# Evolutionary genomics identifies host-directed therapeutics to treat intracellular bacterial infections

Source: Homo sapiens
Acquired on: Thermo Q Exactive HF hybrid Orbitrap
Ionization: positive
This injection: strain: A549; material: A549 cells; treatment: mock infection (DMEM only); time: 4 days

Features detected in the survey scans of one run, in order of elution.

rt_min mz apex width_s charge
6.37 1584.195 1.2e7 5 1
6.38 770.570 3.1e8 5 1
6.38 584.525 3.2e7 4 1
6.38 864.648 1.4e7 6 1
6.39 814.632 7.1e8 9 1
6.39 798.637 2.6e8 5 1
6.39 760.621 8.5e7 5 1
6.39 844.607 2.4e7 11 1
6.39 524.540 2.5e7 5 1
6.41 772.622 7.5e7 6 1
6.42 825.656 3.7e7 7 -
6.42 720.554 3.0e7 5 1
6.42 776.616 2.4e7 6 1
6.43 660.556 2.0e7 6 -
6.44 610.541 6.6e7 9 1
6.45 824.652 6.7e7 7 -
6.45 778.575 4.3e7 5 1
6.45 796.622 1.7e8 5 1
6.45 811.669 1.7e8 6 1
6.45 822.636 3.4e7 12 1
6.45 566.551 1.3e7 5 1
6.47 840.648 1.3e8 10 1
6.48 785.654 3.3e7 5 -
6.48 786.638 3.1e7 9 1
6.48 605.551 1.6e7 6 1
6.50 754.575 9.0e7 7 1
6.50 1492.131 5.2e7 5 1
6.50 716.559 1.1e7 6 1
6.50 746.570 5.9e8 6 1
6.50 802.632 4.2e7 13 1
6.50 1500.137 1.6e7 5 1
6.52 799.671 1.3e8 5 1
6.53 773.655 1.2e7 2 1
6.54 746.605 7.6e7 5 1
6.54 848.653 1.4e7 5 1
6.54 831.696 1.4e7 5 1
6.55 798.637 2.2e8 5 -
6.55 772.587 3.4e7 14 -
6.55 866.664 2.6e7 12 1
6.55 796.585 1.2e7 5 1
6.55 822.600 1.2e7 6 1
6.57 799.639 9.1e7 5 -
6.58 636.557 1.8e7 8 -
6.59 772.622 6.2e8 6 1
6.59 773.590 1.8e7 12 -
6.59 1544.237 1.5e7 4 1
6.59 1265.846 1.2e7 5 1
6.61 1546.249 1.3e7 6 1
6.62 1520.237 2.1e7 4 1
6.63 748.622 6.3e8 5 1
6.63 1496.236 1.3e7 4 1
6.64 799.671 1.6e7 4 -
6.65 830.684 1.3e7 6 -
6.66 828.648 1.8e7 7 -
6.66 780.590 2.6e7 12 1
6.66 803.665 2.5e7 5 1
6.66 1523.254 1.4e7 5 1
6.68 754.575 1.6e8 5 1
6.68 565.567 4.7e7 6 1
6.68 666.687 1.7e7 6 1
6.69 652.672 1.6e7 6 1
6.69 1528.205 1.2e7 5 1
6.71 1548.267 2.3e7 5 1
6.71 774.637 8.3e8 7 1
6.74 796.619 2.1e7 6 1
6.74 892.679 1.6e7 7 1
6.76 824.653 2.9e7 7 1
6.76 829.681 2.7e7 6 1
6.76 850.669 1.9e7 6 1
6.76 644.562 5.5e7 4 1
6.76 627.535 1.7e7 4 1
6.77 649.517 1.1e7 3 1
6.79 670.577 1.3e7 4 1
6.79 800.653 2.3e8 5 1
6.82 730.575 1.1e8 6 1
6.83 1543.252 1.6e7 5 1
6.84 798.601 1.7e7 6 1
6.84 732.585 1.4e7 12 -
6.84 780.591 1.1e7 9 -
6.85 816.693 4.3e7 6 1
6.87 813.685 1.5e9 6 1
6.87 835.666 1.4e7 8 -
6.89 787.669 3.7e8 6 1
6.90 790.632 3.3e7 5 1
6.91 548.504 1.1e8 3 1
6.91 636.556 1.5e7 4 1
6.91 475.415 1.1e7 3 1
6.92 872.638 1.6e7 10 1
6.93 756.590 2.9e7 7 1
6.93 846.622 2.2e7 6 1
6.93 824.653 1.9e7 6 -
6.95 816.648 2.0e8 7 1
6.95 839.700 5.1e7 6 1
6.95 829.679 1.4e7 5 1
6.97 842.664 1.7e8 8 1
6.99 844.669 2.6e7 8 -
7.00 788.652 1.3e7 7 1
7.01 646.577 1.6e7 5 1
7.03 868.679 6.7e7 8 1
7.06 662.572 1.5e8 4 1
